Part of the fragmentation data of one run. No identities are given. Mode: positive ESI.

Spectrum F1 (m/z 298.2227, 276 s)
strong (>30%): 159.070 172.078 298.219
medium (5-30%): 173.083 198.092 296.201
weak (<5%): 120.050 131.075 145.054 146.062 158.063 160.075 162.056 163.062 171.069 175.065 176.071 182.093 183.070 184.078 185.077 186.090 187.093 196.072 199.103 200.107 210.092 212.108 224.112 226.128 228.138 242.153 243.165 257.203 262.727 293.892

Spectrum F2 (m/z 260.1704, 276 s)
strong (>30%): 175.064 176.069
medium (5-30%): 144.080 146.062 147.069 158.060 174.059 186.058 188.072 189.085 258.151
weak (<5%): 133.053 142.067 149.072 159.063 161.050 170.055 177.070 187.053 190.097 200.086 202.096 204.094 214.943 223.112

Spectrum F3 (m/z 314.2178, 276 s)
strong (>30%): 158.061 159.069 172.077 176.070 184.075
medium (5-30%): 117.059 132.043 146.061 147.071 160.074 161.081 162.055 168.128 171.060 173.083 174.059 175.063 178.047 183.072 185.086 186.089 188.071 196.080 198.090 200.104 202.090 212.114 216.097 217.107 230.114 234.097 245.038 245.110 296.206 297.209 312.187

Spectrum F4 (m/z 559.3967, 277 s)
strong (>30%): 270.185 272.202 288.199
medium (5-30%): 271.188 273.207 286.183 289.194 298.210 299.215
weak (<5%): 71.084 120.085 159.079 162.052 195.179 203.021 219.018 244.160 263.047 290.192 357.172 366.141

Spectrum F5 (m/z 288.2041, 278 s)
strong (>30%): 159.070 175.064
medium (5-30%): 146.062 147.068 158.062 160.073 162.056 172.076 176.070 186.091 188.072 270.185 286.184
weak (<5%): 116.050 120.047 130.065 144.046 163.062 173.083 174.061 177.073 184.080 187.093 189.076 198.090 200.107 202.088 214.125 228.140 242.156 271.193

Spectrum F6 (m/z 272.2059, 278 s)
strong (>30%): 159.069 172.076 184.076 185.085 270.185
medium (5-30%): 146.060 158.062 160.075 168.083 173.081 174.056 175.070 186.084 188.066 189.080 198.090
weak (<5%): 130.067 132.084 145.053 147.067 148.062 161.081 176.071 178.066 182.971 183.066 183.993 187.092 190.074 200.107 202.086 228.141 229.971 244.190 244.848 245.297

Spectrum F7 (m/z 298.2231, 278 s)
strong (>30%): 159.070 172.077
medium (5-30%): 160.071 173.083 185.084 186.092 198.090 199.096 210.090 212.109 296.202
weak (<5%): 130.071 132.055 144.047 145.053 146.059 158.059 162.058 172.152 175.058 176.072 178.030 183.074 184.078 188.068 188.925 196.085 197.080 200.096 211.100 224.112 226.130 243.155 247.007 254.140 282.177

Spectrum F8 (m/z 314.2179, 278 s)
strong (>30%): 159.070 160.077 172.077 175.064 176.069 184.075 186.092
medium (5-30%): 118.063 130.070 131.075 146.057 147.067 158.063 161.081 162.054 170.059 173.078 174.062 177.071 183.073 185.087 187.098 188.072 197.086 198.089 199.098 200.109 202.087 212.107 216.104 217.107 226.123 230.117 296.202 297.204 312.195

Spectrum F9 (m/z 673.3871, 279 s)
strong (>30%): 315.104 381.267 673.378
medium (5-30%): 129.069 159.063 169.047 211.123 231.045 263.016 266.126 271.130 287.048 288.194 295.139 301.126 309.164 314.206 316.101 317.129 333.119 339.307 357.183 379.134 382.251 398.055 417.971 418.975 503.250 504.239 527.312 561.291
weak (<5%): 297.146 331.147 383.239 391.167 528.318

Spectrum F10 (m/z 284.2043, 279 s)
strong (>30%): 159.069 172.076 175.063 184.077 186.058 284.203
medium (5-30%): 146.062 147.067 158.061 162.054 174.058 176.073 183.066 185.087 187.057 188.072 189.080 198.098 200.072 201.077 202.088
weak (<5%): 119.074 120.085 130.066 143.125 160.040 169.088 173.077 179.052 192.065 199.084 203.090 212.104 213.078 214.088 226.120

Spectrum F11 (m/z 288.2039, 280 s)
strong (>30%): 159.069 175.064
medium (5-30%): 146.060 147.067 158.061 160.073 162.056 172.078 173.082 176.070 186.088 188.072 214.123 270.187 286.183
weak (<5%): 130.068 144.047 163.059 174.060 184.073 187.090 189.077 198.093 200.104 202.090 228.138 242.157 271.189

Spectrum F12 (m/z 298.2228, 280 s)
strong (>30%): 159.069 172.077 298.220
medium (5-30%): 160.075 173.079 296.205
weak (<5%): 81.069 119.026 129.043 132.077 145.048 146.062 147.071 158.058 174.066 175.072 177.042 177.113 182.093 183.074 184.076 186.086 188.073 194.085 196.074 198.092 199.100 200.108 201.118 210.091 211.100 212.115 214.124 226.121 232.957 237.081

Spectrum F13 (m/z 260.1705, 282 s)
strong (>30%): 175.064 260.167
medium (5-30%): 146.058 147.068 176.068 186.059 188.071 189.077
weak (<5%): 130.071 133.058 158.063 159.066 162.052 170.059 172.076 187.057 200.071 202.085 203.065 212.111 214.103 258.154 258.313

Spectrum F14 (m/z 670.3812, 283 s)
strong (>30%): 315.105 381.262 503.242 527.311
medium (5-30%): 85.024 111.042 113.066 153.060 153.131 154.134 169.050 171.142 191.025 203.084 209.041 211.144 222.113 236.032 245.041 282.134 290.156 300.186 301.145 305.147 314.206 355.139 373.163 379.181 382.253 391.148 410.177 433.225 537.220 545.324 555.237 562.273

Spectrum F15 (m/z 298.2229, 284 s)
strong (>30%): 159.070 172.078 298.220
medium (5-30%): 160.073 173.085 183.066 184.078 185.085 186.093 198.091 296.203
weak (<5%): 95.091 103.058 104.050 130.067 145.052 146.061 156.079 158.064 161.082 174.078 175.063 176.070 177.049 188.074 196.077 197.082 199.102 200.116 210.093 211.100 212.108 214.095 224.112 225.117 245.111

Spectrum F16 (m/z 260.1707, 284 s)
strong (>30%): 175.063
medium (5-30%): 132.077 146.062 147.068 159.070 162.063 176.068 186.055 188.071 201.069 230.203 258.148
weak (<5%): 161.079 174.060 177.079 187.067 189.064 200.089 209.760 216.096 216.929 234.927

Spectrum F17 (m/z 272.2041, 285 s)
strong (>30%): 159.070 175.063 184.077 185.085 186.060 270.189
medium (5-30%): 84.954 116.048 118.068 131.075 146.063 147.074 157.076 160.075 168.084 172.076 176.080 188.070 189.083 192.066 198.088 201.109 202.093 231.181
weak (<5%): 130.063 154.071 162.060 173.074 187.098 197.089

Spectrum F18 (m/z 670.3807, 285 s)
strong (>30%): 315.105 381.262
medium (5-30%): 85.030 97.065 153.057 153.130 158.999 163.059 169.045 171.140 182.993 185.072 187.116 197.080 203.021 211.140 213.073 245.032 257.106 260.119 263.037 289.148 293.138 296.114 316.104 331.147 336.191 357.179 451.185 482.778 503.245 512.564 527.333 537.216 561.300 563.296

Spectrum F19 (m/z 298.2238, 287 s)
strong (>30%): 159.069 172.077 298.219
medium (5-30%): 160.075 173.082 296.201
weak (<5%): 145.052 146.065 158.063 161.078 174.085 175.062 183.070 184.078 185.083 186.091 187.099 196.081 198.094 199.102 200.106 210.092 212.110

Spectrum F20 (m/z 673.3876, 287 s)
strong (>30%): 315.108 381.261 382.259 503.248 527.317 673.378
medium (5-30%): 85.024 124.996 129.059 147.071 191.025 195.018 198.128 211.131 245.028 257.024 263.057 295.150 303.175 329.135 331.136 333.122 354.202 357.194 406.210 409.162 499.231 504.261 528.312 537.223 547.260 554.891
weak (<5%): 99.041 167.006 258.098 293.149

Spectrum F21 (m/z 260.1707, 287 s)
strong (>30%): 147.067 175.064 186.056 188.071
medium (5-30%): 104.018 130.077 133.049 144.087 146.064 148.070 159.060 160.078 162.049 174.066 176.072 189.079 202.100 203.060 204.103 217.154 252.943 258.147

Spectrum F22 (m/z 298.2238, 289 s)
strong (>30%): 159.069 172.077
medium (5-30%): 158.061 160.072 173.083 175.064 184.075 186.091 198.093 210.091 211.099 296.201
weak (<5%): 120.043 145.055 146.059 168.081 174.060 177.044 183.069 185.081 187.096 188.070 196.077 199.098 200.103 212.111 214.128 224.110 228.135 242.154

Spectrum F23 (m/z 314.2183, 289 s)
strong (>30%): 159.069 314.214
medium (5-30%): 158.061 160.074 162.053 172.077 174.059 175.063 184.077 186.087 188.073 198.092 202.090 296.198 312.204
weak (<5%): 130.060 132.043 146.063 161.078 168.078 173.083 176.073 183.070 185.082 189.078 196.074 197.084 200.096 210.089 212.110 216.104 227.099 228.107 230.120 231.122 294.187

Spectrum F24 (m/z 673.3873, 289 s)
strong (>30%): 315.107 381.260 673.381
medium (5-30%): 111.036 169.047 187.063 188.058 189.004 211.131 212.139 316.109 333.119 334.111 382.262 503.249 504.238 527.330 528.327
weak (<5%): 193.109 203.021 263.042 263.140 286.185 288.210 295.774 300.120 313.156 357.190 358.184 374.161 396.721 397.229 409.157 423.292 475.203 538.232

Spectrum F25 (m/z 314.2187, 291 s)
strong (>30%): 158.061 159.069 172.075 175.064 198.091
medium (5-30%): 130.063 132.049 145.056 146.063 160.075 162.056 163.059 171.068 173.080 174.055 176.069 183.072 184.080 185.081 186.089 188.073 189.078 190.084 196.075 197.084 199.094 200.105 202.086 212.112 216.105 224.106 226.120 227.126 240.139 296.204 312.229

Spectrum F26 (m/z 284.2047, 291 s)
strong (>30%): 175.064 186.056
medium (5-30%): 146.060 159.070 172.078 174.058 184.076 185.086 187.062 188.073 200.074 202.088 284.201
weak (<5%): 104.050 118.068 130.065 132.084 142.059 147.068 160.051 161.079 168.078 173.081 176.065 182.093 189.088 191.060 192.065 197.071 198.088 199.071 201.078 214.095 226.130 228.132 231.200

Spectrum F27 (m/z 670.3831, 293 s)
strong (>30%): 315.106 381.262 503.240
medium (5-30%): 85.032 97.065 109.030 111.116 129.054 153.122 161.015 171.066 171.140 183.006 183.066 185.012 211.128 221.031 227.023 245.035 245.110 263.049 305.138 317.127 333.129 335.142 341.263 345.180 357.194 373.146 382.272 409.175 452.268 527.315 537.232 561.296 562.293

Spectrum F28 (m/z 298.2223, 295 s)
strong (>30%): 159.069 172.076 184.078 298.219
medium (5-30%): 158.061 160.078 173.083 185.085 186.090 199.097 296.207
weak (<5%): 142.082 146.070 156.087 161.079 168.078 169.110 174.078 175.062 176.075 183.066 187.090 188.067 198.090 200.107 210.087 211.119 212.106 214.125 219.103 223.131 226.134 285.043

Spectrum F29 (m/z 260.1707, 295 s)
strong (>30%): 175.064 188.067
medium (5-30%): 132.084 146.060 147.069 160.078 162.050 176.068 184.077 186.059 189.072 198.919 200.080 202.086 214.093 216.938 258.152
weak (<5%): 159.068

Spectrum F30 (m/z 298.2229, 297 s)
strong (>30%): 159.068 172.079 184.077 185.085
medium (5-30%): 160.077 168.082 173.080 186.091 198.092 199.099 210.088 296.209
weak (<5%): 105.034 118.068 120.050 144.051 146.060 147.064 158.067 158.188 161.070 167.072 169.088 170.067 175.056 176.074 183.069 187.107 196.081 197.133 212.106 224.131 232.763 242.152 256.207 293.138

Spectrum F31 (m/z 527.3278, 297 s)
strong (>30%): 211.130 357.190 381.266 527.320
medium (5-30%): 123.079 135.119 170.051 171.016 183.101 187.055 201.009 212.137 229.150 245.107 249.115 260.171 278.091 287.113 305.121 313.099 339.119 358.187 382.267 384.231 407.882 409.183 423.281
weak (<5%): 358.293

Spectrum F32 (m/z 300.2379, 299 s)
strong (>30%): 159.068 172.077 184.076 298.216
medium (5-30%): 168.078 173.080 185.084 186.088 198.092
weak (<5%): 148.963 160.077 175.065 188.071 200.108 201.127 213.114 216.093 228.135 240.093 276.742 277.103

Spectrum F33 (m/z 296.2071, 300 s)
strong (>30%): 159.071 172.076 184.078 185.084
medium (5-30%): 168.085 173.081 186.093 198.091 200.107 210.093 296.207
weak (<5%): 97.090 116.061 130.070 144.080 145.053 152.807 154.071 156.095 158.063 160.073 167.072 169.080 170.109 183.071 196.083 199.099 211.102 212.107 216.919 226.120 242.152 245.107 256.176 285.171 285.936

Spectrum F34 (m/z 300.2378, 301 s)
strong (>30%): 159.069 298.218 300.234
medium (5-30%): 172.077 173.082 184.078 185.085 186.093
weak (<5%): 120.050 130.071 141.073 147.065 158.060 160.073 162.059 168.084 174.089 175.055 176.060 180.068 183.068 187.100 198.092 199.096 200.098 202.077 205.069 210.092 212.111 228.150 242.158 243.891 298.736

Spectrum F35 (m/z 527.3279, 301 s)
strong (>30%): 211.132 357.186 381.262
medium (5-30%): 169.052 212.138 213.133 215.083 227.089 263.119 281.126 358.186 380.065 382.259 409.178
weak (<5%): 111.042 112.992 158.999 173.014 182.093 183.110 187.059 203.030 209.077 225.029 246.106 268.178 271.109 274.172 277.124 287.112 331.149 337.255 362.916 374.235 415.213 423.278

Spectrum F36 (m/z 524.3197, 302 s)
strong (>30%): 211.132 357.189 381.265
medium (5-30%): 85.036 111.076 135.119 153.126 154.126 164.086 169.051 171.139 209.077 210.065 221.022 238.034 245.114 246.106 251.070 263.039 263.115 270.186 282.123 286.184 297.091 299.105 305.133 313.223 317.127 323.145 331.145 355.135 373.150 379.242 380.251 396.661 453.353

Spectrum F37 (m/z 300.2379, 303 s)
strong (>30%): 159.069 172.076 184.077 298.218
medium (5-30%): 160.072 168.081 173.085 185.084 186.093 198.092
weak (<5%): 91.051 112.992 130.070 144.049 145.053 146.063 158.973 161.084 167.080 169.088 174.092 175.058 176.065 183.066 187.101 188.087 199.097 200.101 214.099 216.103 219.065 226.082 227.095 243.066 265.243

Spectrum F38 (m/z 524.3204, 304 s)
strong (>30%): 187.054 211.131 357.186 381.261
medium (5-30%): 85.030 109.103 135.127 153.127 167.006 169.038 172.135 188.067 191.024 201.009 227.099 245.032 245.112 263.120 264.123 273.096 285.689 287.121 290.122 303.108 305.123 317.127 329.127 331.143 333.159 356.244 358.192 382.263 397.235 404.477 409.170 415.235

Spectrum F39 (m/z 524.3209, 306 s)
strong (>30%): 211.132 357.188 381.259
medium (5-30%): 75.045 112.059 129.054 135.004 153.131 158.999 169.049 171.141 173.014 187.053 191.033 201.000 203.025 209.077 221.022 224.055 229.044 229.145 245.037 245.108 261.774 263.047 287.121 305.124 320.872 335.899 347.134 355.145 358.192 382.268 409.170 411.222 415.230

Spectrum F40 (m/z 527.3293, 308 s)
strong (>30%): 211.132 357.193 381.262
medium (5-30%): 116.983 169.046 212.140 287.115 358.191 382.268
weak (<5%): 85.030 107.088 158.999 168.087 171.008 179.146 181.088 187.059 189.021 193.124 194.111 209.050 217.125 227.088 243.155 244.170 257.126 263.160 286.196 290.155 299.127 329.829 339.161 363.263 383.260 389.375 415.259

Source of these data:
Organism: Pseudomonas aeruginosa
Instrument: microTOF LC
Genotype: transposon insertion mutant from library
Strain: PA14
Extract: ethyl acetate/methanol
Dataset: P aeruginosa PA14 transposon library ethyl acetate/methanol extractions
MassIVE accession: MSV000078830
